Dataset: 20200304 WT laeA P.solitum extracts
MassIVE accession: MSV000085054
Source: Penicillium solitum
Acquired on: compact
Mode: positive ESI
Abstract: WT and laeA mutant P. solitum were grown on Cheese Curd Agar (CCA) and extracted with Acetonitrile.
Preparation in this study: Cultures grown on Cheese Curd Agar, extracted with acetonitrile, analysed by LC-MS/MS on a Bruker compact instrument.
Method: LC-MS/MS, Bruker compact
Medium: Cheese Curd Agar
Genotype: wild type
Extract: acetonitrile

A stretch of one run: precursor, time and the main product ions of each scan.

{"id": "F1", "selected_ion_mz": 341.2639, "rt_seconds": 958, "peakList": [[341.264, 100], [172.173, 26], [137.125, 17], [123.116, 15], [129.997, 13], [339.262, 13], [116.126, 12], [212.239, 12], [200.200, 11], [97.103, 10], [134.070, 10], [232.994, 10], [135.115, 10], [141.122, 10], [162.994, 9], [133.924, 9], [128.130, 9], [153.137, 9], [186.981, 9], [339.291, 9], [277.055, 9], [95.085, 8], [114.085, 8], [144.138, 8], [184.210, 8], [239.033, 8], [239.137, 8], [126.093, 8], [233.085, 8], [262.007, 8], [324.209, 8], [130.028, 8], [186.191, 8], [265.145, 7], [172.199, 7], [271.168, 7]]}

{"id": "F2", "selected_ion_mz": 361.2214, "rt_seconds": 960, "peakList": [[119.085, 100], [268.295, 85], [359.311, 49], [318.250, 41], [228.238, 38], [292.225, 35], [274.153, 34], [233.122, 34], [172.133, 30], [247.112, 30], [120.089, 30], [95.091, 29], [117.082, 26], [168.102, 26], [278.141, 26], [193.114, 26], [136.128, 25], [183.013, 25], [255.286, 25], [220.147, 24], [183.168, 23], [195.111, 23], [261.236, 23], [324.368, 23], [274.127, 23], [166.083, 22], [186.231, 22], [237.121, 22], [129.988, 22], [148.083, 22], [359.215, 21], [111.041, 21], [184.975, 21], [249.111, 21], [314.166, 21], [318.147, 21]]}

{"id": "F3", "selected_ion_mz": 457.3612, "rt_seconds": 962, "peakList": [[455.321, 100], [119.084, 75], [320.282, 54], [455.379, 48], [329.101, 44], [331.138, 41], [347.109, 41], [261.176, 39], [218.207, 38], [455.213, 35], [208.010, 33], [314.169, 33], [130.916, 31], [307.247, 31], [117.957, 30], [189.017, 29], [123.052, 29], [187.004, 28], [262.129, 28], [234.191, 27], [350.239, 27], [202.989, 27], [352.242, 27], [400.403, 27], [383.146, 25], [239.986, 24], [205.085, 24], [352.276, 24], [127.116, 23], [251.103, 23], [322.282, 23], [200.208, 23], [397.337, 23], [441.310, 23], [321.261, 22], [345.209, 22]]}

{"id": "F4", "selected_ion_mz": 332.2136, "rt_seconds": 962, "peakList": [[332.218, 100], [330.233, 22], [119.086, 10], [240.268, 7], [212.240, 5], [292.223, 3], [246.102, 3], [313.093, 3], [120.100, 3], [330.327, 2], [263.122, 2], [330.105, 2], [165.090, 2], [129.986, 2], [249.142, 2], [291.088, 2], [329.245, 2], [120.085, 1], [107.968, 1], [316.216, 1], [167.106, 1], [237.042, 1], [239.160, 1], [152.013, 1], [204.979, 1], [306.237, 1], [315.191, 1], [100.114, 1], [160.000, 1], [227.170, 1], [238.152, 1], [266.142, 1], [121.099, 1]]}

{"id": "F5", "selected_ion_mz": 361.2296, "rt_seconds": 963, "peakList": [[361.234, 100], [268.296, 27], [119.083, 24], [119.093, 23], [359.240, 23], [240.264, 14], [179.076, 13], [324.372, 12], [128.051, 10], [251.116, 9], [269.303, 9], [252.163, 9], [296.192, 9], [121.955, 8], [102.087, 8], [117.063, 8], [133.086, 7], [202.980, 7], [103.056, 7], [100.076, 7], [119.114, 7], [177.012, 7], [314.235, 7], [321.177, 7], [209.170, 6], [234.147, 6], [287.137, 6], [158.990, 6], [249.120, 6], [345.136, 6], [208.130, 6], [257.040, 6], [318.231, 6], [132.086, 6], [139.109, 6], [239.843, 6]]}

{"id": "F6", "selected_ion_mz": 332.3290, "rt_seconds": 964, "peakList": [[119.084, 100], [240.271, 24], [241.275, 23], [330.236, 18], [238.154, 14], [117.074, 12], [120.088, 12], [301.168, 11], [134.108, 10], [176.136, 9], [134.094, 9], [122.095, 7], [212.226, 7], [313.112, 7], [174.123, 7], [118.076, 7], [317.197, 6], [180.107, 6], [240.113, 6], [145.089, 6], [213.235, 6], [287.972, 6], [315.242, 6], [152.057, 6], [104.059, 5], [157.099, 5], [247.081, 5], [271.236, 5], [271.187, 5], [198.124, 5], [238.181, 5], [315.190, 5], [206.040, 5], [313.199, 5], [115.960, 5], [185.034, 4]]}

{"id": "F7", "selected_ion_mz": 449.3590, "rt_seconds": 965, "peakList": [[337.236, 100], [338.267, 27], [338.239, 25], [337.165, 21], [447.308, 16], [127.038, 15], [186.085, 15], [199.096, 12], [215.087, 11], [142.059, 11]]}

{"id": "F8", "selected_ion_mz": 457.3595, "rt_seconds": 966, "peakList": [[455.325, 100], [315.112, 43], [348.220, 40]]}

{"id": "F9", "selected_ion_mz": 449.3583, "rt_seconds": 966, "peakList": [[449.357, 100], [337.234, 12], [337.161, 4], [156.075, 4], [447.302, 3], [338.231, 3], [186.085, 2], [199.096, 2], [338.160, 2], [215.090, 2], [225.116, 1]]}

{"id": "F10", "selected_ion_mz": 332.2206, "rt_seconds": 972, "peakList": [[332.220, 100], [330.233, 21], [119.087, 12], [240.271, 6], [212.230, 5], [330.337, 5], [129.993, 5], [329.231, 2], [134.098, 2], [265.958, 2], [247.026, 2], [224.127, 2], [204.938, 2], [149.062, 2], [102.090, 2], [227.119, 2], [330.154, 2], [292.280, 2], [157.055, 2], [184.977, 2], [234.148, 2], [276.245, 2], [242.004, 2], [304.215, 1], [317.214, 1], [264.234, 1], [309.183, 1], [316.206, 1], [183.108, 1], [287.074, 1], [189.159, 1], [197.993, 1], [246.105, 1], [285.182, 1], [269.125, 1], [120.085, 1]]}

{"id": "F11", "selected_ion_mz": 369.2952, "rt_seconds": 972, "peakList": [[369.296, 100], [324.329, 37], [330.341, 16], [325.012, 14], [271.189, 12], [100.111, 12], [226.228, 11], [121.064, 11], [219.087, 11], [283.277, 10], [293.175, 10], [256.265, 9], [232.098, 9], [223.963, 9], [325.318, 9], [171.063, 9], [323.311, 9], [352.181, 8], [218.068, 8], [281.258, 8], [198.145, 8], [189.052, 7], [367.237, 7], [268.969, 7], [158.101, 7], [336.329, 7], [162.996, 6], [313.070, 6], [326.240, 6], [367.167, 6], [286.977, 6], [174.059, 6], [268.137, 5]]}

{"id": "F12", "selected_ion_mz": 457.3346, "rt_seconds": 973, "peakList": [[320.250, 100], [455.336, 63], [455.249, 51], [313.163, 46], [455.195, 40], [259.051, 35], [318.243, 35], [455.284, 33], [158.011, 32], [331.165, 31], [329.107, 30], [319.248, 30], [430.209, 29], [429.714, 29], [151.098, 29], [332.132, 29], [200.195, 28], [324.241, 28], [185.125, 28], [411.334, 28], [181.089, 26], [399.097, 26], [233.182, 25], [128.110, 24], [315.163, 24], [119.084, 24], [126.970, 24], [167.113, 24], [397.223, 24], [135.083, 23], [369.180, 23], [129.998, 23], [313.096, 23], [412.345, 23], [205.072, 22], [264.249, 22]]}

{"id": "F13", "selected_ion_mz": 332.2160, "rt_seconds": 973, "peakList": [[332.220, 100], [330.227, 29], [119.083, 8], [129.986, 5], [212.239, 5], [240.266, 5], [330.340, 5], [241.272, 4], [329.221, 3], [185.117, 3], [189.016, 3], [213.238, 3], [232.968, 2], [259.065, 2], [163.076, 2], [214.250, 2], [287.184, 2], [288.118, 2], [240.301, 2], [171.062, 2], [284.258, 2], [205.014, 2], [248.163, 2], [194.119, 2], [246.126, 2], [304.148, 2], [95.083, 2], [227.096, 2], [117.068, 2], [290.130, 2], [210.109, 1], [238.211, 1], [143.110, 1], [118.047, 1], [120.088, 1], [196.089, 1]]}

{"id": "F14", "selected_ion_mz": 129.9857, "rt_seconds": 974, "peakList": [[121.965, 100], [103.955, 55], [127.965, 29], [128.118, 26], [128.143, 17]]}

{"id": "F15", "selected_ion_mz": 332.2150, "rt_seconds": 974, "peakList": [[332.219, 100], [330.235, 14], [119.085, 14], [129.987, 5], [130.006, 3], [212.236, 3], [240.291, 3], [330.302, 3], [194.120, 2], [119.006, 2], [240.260, 2], [134.107, 2], [240.140, 2], [248.098, 2], [104.065, 2], [189.056, 2], [222.170, 2], [137.082, 2], [223.882, 2], [264.208, 1], [118.977, 1], [120.084, 1], [184.096, 1], [230.103, 1], [206.116, 1], [250.173, 1], [265.959, 1], [308.068, 1], [233.093, 1], [306.229, 1], [315.112, 1], [215.085, 1], [234.150, 1], [285.129, 1], [175.101, 1], [180.950, 1]]}

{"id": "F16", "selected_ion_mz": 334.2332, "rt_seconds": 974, "peakList": [[119.084, 100], [240.268, 39], [129.985, 24], [120.090, 19], [332.215, 18], [334.233, 17], [332.266, 14], [332.328, 13], [183.003, 11], [212.241, 11], [95.099, 10], [241.303, 10], [219.177, 9], [292.064, 8], [116.090, 7], [249.013, 7], [241.261, 7], [110.947, 6], [185.121, 6], [115.054, 6], [194.126, 6], [251.184, 6], [148.999, 6], [201.198, 6], [134.067, 5], [214.266, 5], [135.003, 5], [97.101, 5], [291.055, 5], [126.981, 5], [332.175, 5]]}

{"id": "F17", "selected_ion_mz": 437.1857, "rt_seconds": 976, "peakList": [[435.218, 100], [142.162, 77], [435.275, 71], [129.989, 65], [369.239, 62], [419.177, 60], [246.119, 59], [298.352, 56], [232.098, 56], [259.990, 50], [332.221, 49], [303.125, 47], [435.330, 44], [129.050, 44], [152.033, 44], [119.084, 41], [227.045, 40], [355.179, 38], [213.105, 38], [303.099, 37], [345.118, 35], [158.154, 34], [261.021, 34]]}

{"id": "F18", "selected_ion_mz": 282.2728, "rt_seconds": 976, "peakList": [[95.085, 100], [100.076, 67], [97.101, 56], [114.089, 51], [97.065, 44], [107.085, 41], [121.102, 41], [109.099, 28], [125.099, 26], [98.104, 25], [111.079, 22], [119.084, 19], [112.083, 15], [135.122, 15], [128.106, 14], [240.266, 14], [162.902, 14], [96.089, 12], [133.100, 12], [106.081, 12], [142.121, 10], [102.095, 9], [137.126, 9], [218.886, 9], [114.132, 9], [123.111, 9], [115.097, 8], [148.118, 8], [149.135, 7], [230.875, 7], [144.939, 7], [224.224, 7], [177.165, 7], [243.246, 7], [105.075, 7], [128.142, 7]]}

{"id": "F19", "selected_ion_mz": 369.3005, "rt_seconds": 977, "peakList": [[369.296, 100], [283.278, 20], [324.313, 12], [148.925, 10], [260.145, 10], [232.107, 9], [281.171, 9], [129.985, 9], [139.001, 8], [97.101, 8], [367.222, 8], [349.169, 8], [135.005, 8], [324.365, 8], [173.109, 7], [252.253, 7], [142.955, 7], [165.085, 7], [353.146, 6], [253.080, 6], [279.086, 6], [105.068, 6], [122.111, 6], [95.083, 6], [199.980, 6], [285.296, 6], [261.156, 6], [102.094, 6], [102.126, 6], [147.082, 5], [158.959, 5], [161.016, 5], [191.106, 5], [215.153, 5], [325.331, 5], [155.100, 5]]}

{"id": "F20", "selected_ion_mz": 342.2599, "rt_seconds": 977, "peakList": [[342.265, 100], [340.389, 72], [129.987, 48], [255.234, 32], [144.139, 24], [97.064, 23], [273.169, 22], [120.071, 17], [119.085, 17], [174.122, 17], [271.157, 16], [232.976, 16], [240.267, 15], [274.160, 15], [159.006, 15], [230.242, 15], [326.296, 15], [153.137, 14], [275.059, 14], [340.271, 13], [268.180, 13], [97.106, 13], [130.038, 13], [155.158, 13], [201.206, 13], [121.103, 12], [161.016, 12], [213.114, 12], [340.204, 12], [186.195, 12], [260.125, 12], [98.070, 11], [194.012, 11], [232.093, 11]]}

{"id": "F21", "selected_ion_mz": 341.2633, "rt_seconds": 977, "peakList": [[341.266, 100], [135.003, 17], [97.100, 15], [129.991, 13], [151.975, 12], [226.256, 10], [111.034, 9], [151.029, 9], [126.972, 9], [227.141, 9], [142.172, 9], [160.009, 9], [298.294, 8], [107.976, 8], [191.096, 8], [231.257, 8], [175.068, 8], [232.205, 8], [117.960, 8], [232.097, 8], [121.100, 7], [222.051, 7], [236.114, 7], [283.267, 7], [133.978, 6], [296.286, 6], [98.095, 6], [130.993, 6], [326.170, 6], [109.110, 6], [227.162, 6], [280.263, 6], [310.951, 6], [113.107, 6], [119.082, 6], [226.994, 6]]}

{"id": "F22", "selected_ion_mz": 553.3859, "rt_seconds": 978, "peakList": [[313.182, 100], [551.362, 54], [314.185, 15], [550.617, 11], [315.171, 10], [551.434, 10], [129.991, 7], [352.245, 7], [227.135, 7], [320.268, 7], [258.191, 7], [189.011, 6], [251.026, 6], [277.100, 6], [214.154, 6], [232.096, 6], [363.969, 6], [177.119, 5], [337.090, 5], [133.089, 5], [339.150, 5], [523.310, 5], [116.051, 5], [434.343, 5], [390.206, 5], [263.203, 5], [339.060, 5], [343.121, 5], [419.175, 5], [215.116, 4], [508.338, 4], [447.286, 4], [474.417, 4], [551.161, 4], [225.062, 4], [304.937, 4]]}

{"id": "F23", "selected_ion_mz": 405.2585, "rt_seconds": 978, "peakList": [[405.261, 100], [293.131, 5], [196.114, 4], [336.255, 3], [119.087, 3], [403.281, 1], [391.222, 1], [142.058, 1], [129.984, 1], [197.125, 1], [390.211, 1], [403.248, 1], [279.978, 1], [357.210, 1], [274.177, 1], [114.065, 1], [195.115, 1], [360.244, 1], [309.171, 1], [294.191, 1], [173.024, 1], [296.192, 1], [337.245, 1], [403.374, 1], [204.083, 1], [314.235, 1], [178.985, 1], [252.093, 1], [284.260, 1], [320.292, 1], [112.056, 1], [232.107, 1], [359.189, 1], [150.088, 1], [293.193, 1], [191.026, 1]]}

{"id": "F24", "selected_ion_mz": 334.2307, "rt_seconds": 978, "peakList": [[119.087, 100], [240.264, 43], [240.293, 16], [148.001, 15], [241.275, 15], [247.147, 13], [129.985, 13], [332.250, 13], [104.059, 12], [236.096, 12], [103.059, 10], [212.114, 10], [159.082, 10], [120.095, 10], [223.949, 10], [141.988, 10], [250.168, 9], [265.066, 9], [269.139, 9], [177.065, 9], [224.074, 9], [111.083, 8], [133.098, 8], [239.170, 8], [207.031, 7], [118.068, 7], [163.895, 7], [222.076, 7], [212.229, 7], [117.067, 7], [173.121, 7], [210.031, 6], [210.111, 6], [289.198, 6], [180.089, 5], [213.239, 5]]}

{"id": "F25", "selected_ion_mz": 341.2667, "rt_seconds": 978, "peakList": [[341.268, 100], [95.088, 11], [186.216, 8], [175.012, 8], [129.983, 7], [165.142, 7], [232.089, 7], [339.139, 7], [270.280, 6], [115.097, 6], [153.124, 6], [255.062, 6], [116.118, 6], [135.112, 6], [167.024, 6], [195.046, 6], [146.954, 5], [228.072, 5], [255.034, 5], [106.056, 5], [283.261, 5], [255.185, 5], [149.134, 5], [165.021, 5], [193.111, 5], [284.298, 5], [164.928, 5], [154.118, 5], [212.232, 5], [232.886, 5], [97.062, 4], [221.083, 4], [227.065, 4], [130.029, 4], [161.007, 4], [184.152, 4]]}

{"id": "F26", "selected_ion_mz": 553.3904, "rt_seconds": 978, "peakList": [[313.181, 100], [551.350, 51], [314.185, 22], [263.200, 15], [553.397, 15], [129.987, 14], [315.187, 13], [551.645, 9], [99.120, 8], [287.143, 8], [449.347, 7], [175.090, 7], [468.992, 7], [471.363, 7], [485.135, 6], [320.266, 6], [335.234, 6], [133.083, 6], [225.145, 6], [263.136, 6], [312.343, 6], [550.633, 6], [149.020, 6], [118.967, 5], [264.210, 5], [313.268, 5], [471.342, 5], [302.246, 5], [186.088, 5], [206.036, 5], [538.266, 5], [103.984, 5], [165.013, 5], [551.565, 5], [290.051, 5], [318.248, 5]]}

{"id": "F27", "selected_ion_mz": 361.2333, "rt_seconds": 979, "peakList": [[361.233, 100], [268.304, 66], [119.085, 42], [318.244, 23], [359.230, 11], [324.371, 10], [313.160, 10], [267.296, 10], [303.157, 9], [240.267, 9], [187.135, 9], [119.128, 8], [134.072, 8], [107.088, 8], [252.147, 8], [282.285, 8], [111.041, 8], [103.017, 8], [120.042, 8], [109.096, 7], [208.127, 7], [269.309, 7], [289.127, 7], [333.173, 7], [117.072, 7], [184.230, 7], [207.032, 7], [255.052, 7], [165.157, 6], [229.060, 6], [259.094, 6], [325.370, 6], [358.362, 6], [252.045, 6], [206.990, 6], [186.227, 6]]}

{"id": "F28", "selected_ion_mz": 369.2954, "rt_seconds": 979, "peakList": [[369.295, 100], [324.324, 30], [129.993, 14], [325.331, 12], [283.258, 9], [367.231, 9], [367.173, 9], [205.082, 7], [118.975, 6], [267.057, 6], [179.065, 6], [354.359, 6], [194.113, 6], [252.223, 6], [126.975, 6], [189.067, 6], [285.247, 6], [337.123, 6], [367.323, 6], [232.086, 5], [103.010, 5], [143.151, 5], [323.372, 5], [121.109, 5], [269.071, 5], [261.023, 5], [269.279, 4], [289.183, 4], [120.982, 4], [160.072, 4], [325.161, 4], [104.991, 4], [261.139, 4], [149.065, 4], [312.320, 4], [314.152, 4]]}

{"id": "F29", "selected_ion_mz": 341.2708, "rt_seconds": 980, "peakList": [[341.268, 100], [95.088, 24], [232.092, 16], [135.013, 13], [189.009, 12], [243.223, 12], [182.999, 11], [255.245, 11], [297.160, 10], [105.046, 10], [116.105, 10], [327.105, 9], [184.201, 9], [97.116, 8], [253.043, 8], [135.116, 8], [119.014, 8], [213.080, 8], [109.110, 7], [111.080, 7], [255.135, 7], [275.132, 7], [324.104, 7], [184.984, 7], [147.051, 7], [176.031, 7], [204.065, 7], [271.151, 7], [129.988, 6], [251.108, 6], [232.980, 6], [298.315, 6], [308.194, 6], [339.130, 6], [339.201, 6]]}

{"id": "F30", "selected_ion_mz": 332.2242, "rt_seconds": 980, "peakList": [[119.087, 100], [240.268, 31], [332.222, 25], [238.165, 24], [330.230, 16], [241.269, 16], [120.088, 12], [129.986, 10], [312.330, 7], [134.094, 7], [182.096, 6], [213.239, 6], [275.156, 6], [157.095, 6], [314.205, 6], [195.108, 6], [242.271, 6], [128.960, 5], [174.129, 5], [206.133, 5], [316.290, 5], [156.988, 5], [315.179, 5], [192.150, 4], [318.124, 4], [137.129, 4], [212.237, 4], [259.151, 4], [317.169, 4]]}

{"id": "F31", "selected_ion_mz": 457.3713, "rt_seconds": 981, "peakList": [[320.259, 100], [331.112, 62], [319.244, 34], [321.252, 32], [167.102, 27], [315.134, 26], [455.341, 23], [129.997, 19], [183.096, 19], [189.019, 19], [350.236, 17], [135.081, 17], [109.114, 15], [318.238, 15], [283.257, 14], [302.240, 14], [256.258, 14], [118.972, 13], [330.117, 13], [372.209, 13], [253.135, 13], [194.149, 12], [177.093, 12], [162.997, 12], [163.035, 12], [181.078, 12]]}

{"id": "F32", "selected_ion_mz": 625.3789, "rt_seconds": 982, "peakList": [[437.187, 100], [623.382, 62], [449.370, 54], [471.333, 45], [395.740, 39], [517.371, 39], [622.409, 35], [129.988, 33], [132.980, 33], [135.044, 33], [408.244, 32], [482.796, 32], [359.203, 31], [604.046, 31], [190.093, 31], [442.143, 31], [465.185, 30], [331.102, 29], [336.273, 29], [623.334, 29], [286.989, 28], [355.074, 28], [594.990, 28]]}

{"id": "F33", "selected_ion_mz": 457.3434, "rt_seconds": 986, "peakList": [[320.253, 100], [455.336, 74], [331.120, 60], [455.212, 34], [318.236, 32], [329.120, 32], [321.257, 27], [127.108, 24], [329.103, 24], [141.131, 23], [302.292, 22], [412.388, 22], [267.072, 21], [214.046, 21], [129.986, 20], [379.211, 20], [181.092, 20], [253.182, 20], [189.022, 20], [200.204, 19], [149.103, 18], [162.998, 18], [260.063, 17], [320.312, 17], [95.085, 16], [175.036, 16], [204.130, 16], [98.110, 16], [213.110, 16], [103.088, 15], [280.961, 15], [305.184, 15], [334.093, 15], [255.084, 15], [261.103, 15], [347.134, 15]]}

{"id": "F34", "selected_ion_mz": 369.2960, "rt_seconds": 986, "peakList": [[369.299, 100], [130.159, 45], [312.331, 41], [283.267, 36], [129.987, 32], [333.249, 25], [131.165, 21], [232.089, 20], [283.304, 18], [324.330, 18], [264.205, 15], [329.254, 15], [313.327, 14], [325.342, 14], [185.133, 13], [329.142, 13], [232.112, 13], [255.127, 13], [334.245, 13], [256.261, 12], [105.074, 12], [227.096, 12], [201.087, 11], [238.253, 11], [200.204, 11], [119.014, 10], [194.961, 10], [252.221, 10], [102.075, 10], [157.008, 10], [161.116, 10], [245.142, 10], [124.020, 9], [190.963, 9], [205.051, 9], [303.153, 9]]}

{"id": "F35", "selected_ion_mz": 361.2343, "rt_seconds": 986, "peakList": [[361.235, 100], [119.085, 45], [268.304, 20], [120.087, 9], [218.083, 9], [255.082, 8], [158.965, 7], [359.230, 6], [104.992, 6], [171.093, 6], [211.001, 6], [135.932, 5], [258.124, 5], [107.085, 5], [318.241, 5], [190.964, 5], [207.103, 5], [223.142, 5], [292.226, 5], [263.087, 5], [318.305, 5], [323.127, 5], [227.032, 4], [291.224, 4], [346.150, 4], [156.079, 4], [210.952, 4], [118.967, 4], [324.355, 4], [147.003, 4], [192.055, 4], [200.039, 4], [221.209, 4], [121.002, 4], [151.101, 4], [187.073, 4]]}

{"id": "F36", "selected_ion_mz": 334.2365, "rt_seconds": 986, "peakList": [[119.086, 100], [240.277, 43], [129.986, 35], [334.236, 23], [332.331, 18], [332.224, 17], [241.275, 15], [235.137, 13], [200.202, 11], [107.973, 11], [180.147, 11], [159.069, 10], [121.091, 9], [189.156, 9], [212.242, 9], [128.141, 9], [180.093, 9], [193.900, 9], [194.120, 8], [332.254, 8], [225.015, 8], [145.098, 8], [96.044, 8], [97.101, 8], [105.068, 7], [239.161, 7], [118.079, 7], [124.071, 7], [132.985, 7], [219.176, 7], [317.150, 6], [212.934, 6], [114.100, 5], [119.951, 5], [118.964, 5]]}

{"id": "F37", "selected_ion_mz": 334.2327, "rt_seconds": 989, "peakList": [[119.084, 100], [129.990, 34], [240.269, 18], [120.092, 14], [334.233, 14], [332.211, 13], [241.267, 11], [95.089, 10], [117.069, 9], [97.064, 8], [219.096, 8], [222.104, 8], [239.160, 7], [162.010, 7], [95.047, 7], [145.101, 7], [109.102, 6], [159.073, 6], [227.021, 6], [150.884, 6], [108.094, 5], [107.069, 5], [173.019, 5], [173.131, 5], [214.254, 5], [240.161, 5], [212.235, 5], [204.984, 5], [211.016, 5], [332.321, 4], [208.869, 4], [218.072, 4]]}

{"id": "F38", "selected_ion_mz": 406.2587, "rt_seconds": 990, "peakList": [[406.258, 100], [196.112, 9], [119.089, 8], [293.130, 7], [232.086, 5], [171.062, 4], [336.259, 3], [142.061, 3], [98.042, 3], [155.072, 3], [112.049, 3], [335.178, 3], [359.161, 3], [129.984, 2], [320.238, 2], [182.045, 2], [294.136, 2], [341.207, 2], [135.002, 2], [111.040, 2], [293.198, 2], [224.232, 2], [202.988, 2], [295.133, 2], [309.140, 2], [256.119, 2], [196.161, 2], [199.107, 2], [154.089, 2], [218.103, 2], [120.091, 2], [200.099, 2], [201.096, 2], [297.205, 2], [392.243, 2], [257.008, 2]]}

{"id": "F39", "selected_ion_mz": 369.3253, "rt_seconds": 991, "peakList": [[129.987, 100], [283.261, 86], [324.340, 65], [325.324, 60], [232.086, 30], [271.137, 30], [283.300, 30], [205.083, 27], [367.168, 26], [218.073, 24], [353.344, 24], [143.988, 23], [187.073, 23], [107.965, 23], [111.115, 22], [116.055, 21], [285.309, 21], [312.333, 21], [116.107, 21], [181.970, 20], [235.148, 20], [303.190, 19], [121.055, 19], [200.989, 19], [271.258, 19], [313.206, 19], [333.247, 19], [342.186, 19]]}

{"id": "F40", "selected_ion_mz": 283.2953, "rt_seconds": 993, "peakList": [[97.100, 100], [95.087, 74], [107.086, 43], [97.064, 34], [96.088, 30], [100.077, 28], [240.275, 26], [109.103, 21], [134.095, 19], [111.118, 16], [98.104, 16], [135.121, 15], [128.109, 13], [162.901, 13], [125.097, 12], [111.083, 12], [102.093, 11], [121.102, 11], [114.094, 10], [195.099, 10], [108.092, 9], [139.109, 8], [181.160, 8], [241.276, 8], [180.921, 8], [129.984, 7], [123.115, 7], [110.098, 7], [128.143, 7], [162.143, 6], [116.103, 6], [123.135, 6], [192.870, 6], [149.125, 6], [151.145, 6], [132.995, 6]]}
